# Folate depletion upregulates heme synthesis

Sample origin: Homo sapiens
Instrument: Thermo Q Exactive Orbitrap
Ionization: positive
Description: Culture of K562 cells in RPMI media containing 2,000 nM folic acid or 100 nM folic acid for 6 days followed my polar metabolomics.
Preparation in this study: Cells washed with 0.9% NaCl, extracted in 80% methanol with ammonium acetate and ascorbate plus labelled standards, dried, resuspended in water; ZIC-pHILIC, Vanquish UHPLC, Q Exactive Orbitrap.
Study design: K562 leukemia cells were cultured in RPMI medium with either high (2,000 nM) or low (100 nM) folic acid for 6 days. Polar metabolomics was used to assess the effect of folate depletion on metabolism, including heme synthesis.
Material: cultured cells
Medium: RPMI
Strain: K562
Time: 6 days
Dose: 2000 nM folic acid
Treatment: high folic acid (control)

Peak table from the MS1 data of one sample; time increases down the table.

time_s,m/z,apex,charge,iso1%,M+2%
230,316.066,1.8e5,-,-,-
230,200.165,1.7e5,-,-,-
230,287.146,1.7e5,-,-,-
230,331.064,1.7e5,-,-,-
230,317.098,1.6e5,-,-,-
230,228.087,1.6e5,-,-,-
230,238.071,1.4e5,-,-,-
230,262.056,1.3e5,-,-,-
230,83.060,1.2e5,-,-,-
230,813.685,1.2e5,-,-,-
232,174.076,1.6e6,-,-,-
232,272.040,6.8e5,-,-,-
232,254.114,2.2e5,-,-,-
232,327.082,1.8e5,-,-,-
232,260.124,1.4e5,-,-,-
232,251.114,1.1e5,-,-,-
234,239.103,1.0e6,1,11,-
234,171.040,8.2e5,-,-,-
234,310.113,2.7e5,-,-,-
234,326.108,2.4e5,-,-,-
234,231.050,2.1e5,-,-,-
234,161.045,1.9e5,-,-,-
234,180.029,1.4e5,-,-,-
234,113.023,1.4e5,-,-,-
234,113.107,1.3e5,-,-,-
234,298.056,1.2e5,-,-,-
237,343.064,1.1e6,-,-,-
237,419.130,5.7e5,-,-,-
237,257.077,5.6e5,-,-,-
237,255.061,3.7e5,-,-,-
237,224.103,3.5e5,-,-,-
237,266.025,3.3e5,-,-,-
237,337.102,3.1e5,-,-,-
237,240.050,2.9e5,-,-,-
237,288.108,2.3e5,-,-,-
237,307.077,2.1e5,-,-,-
237,235.071,2.1e5,-,-,-
237,402.065,2.1e5,-,-,-
237,140.034,2.0e5,-,-,-
237,161.096,1.8e5,-,-,-
237,265.082,1.7e5,-,-,-
237,190.035,1.6e5,-,-,-
237,151.050,1.6e5,-,-,-
237,331.114,1.6e5,-,-,-
237,436.109,1.4e5,-,-,-
237,312.071,1.3e5,-,-,-
237,768.589,1.1e5,-,-,-
239,321.082,4.9e5,-,-,-
239,377.119,4.1e5,-,-,-
239,397.109,3.6e5,-,-,-
239,247.045,2.9e5,-,-,-
239,329.098,2.3e5,-,-,-
239,297.071,1.8e5,-,-,-
239,337.113,1.7e5,-,-,-
239,458.092,1.7e5,-,-,-
239,763.595,1.6e5,-,-,-
239,228.106,1.5e5,-,-,-
239,140.046,1.4e5,-,-,-
239,195.029,1.4e5,-,-,-
239,251.000,1.3e5,-,-,-
239,217.118,1.2e5,-,-,-
241,289.067,1.4e6,1,10,20
241,213.087,1.2e6,-,-,-
241,338.108,1.1e6,1,11,-
241,332.061,9.2e5,-,-,-
241,143.062,6.2e5,-,-,-
241,207.088,5.7e5,-,-,-
241,206.103,4.7e5,-,-,-
241,124.039,4.6e5,-,-,-
241,366.140,4.5e5,-,-,-
241,304.139,4.0e5,-,-,-
241,234.061,3.1e5,-,-,-
241,284.040,3.0e5,-,-,-
241,395.130,2.7e5,-,-,-
241,114.055,2.6e5,-,-,-
241,315.174,2.4e5,-,-,-
241,745.594,2.4e5,-,-,-
241,332.098,2.3e5,-,-,-
241,226.082,2.2e5,-,-,-
241,154.050,2.2e5,-,-,-
241,202.035,2.2e5,-,-,-
241,116.034,2.1e5,-,-,-
241,320.098,2.0e5,-,-,-
241,663.454,1.9e5,-,-,-
241,206.066,1.8e5,-,-,-
241,303.119,1.8e5,-,-,-
241,720.590,1.7e5,-,-,-
241,313.067,1.6e5,-,-,-
241,121.003,1.5e5,-,-,-
241,311.087,1.5e5,-,-,-
241,214.083,1.4e5,-,-,-
241,128.071,1.3e5,-,-,-
241,223.033,1.1e5,-,-,-
241,316.103,9.3e4,-,-,-
243,227.103,1.4e6,-,-,-
243,162.040,1.0e6,-,-,-
243,184.024,8.5e5,-,-,-
243,292.103,6.2e5,-,-,-
243,233.113,4.8e5,-,-,-
243,255.050,3.8e5,-,-,-
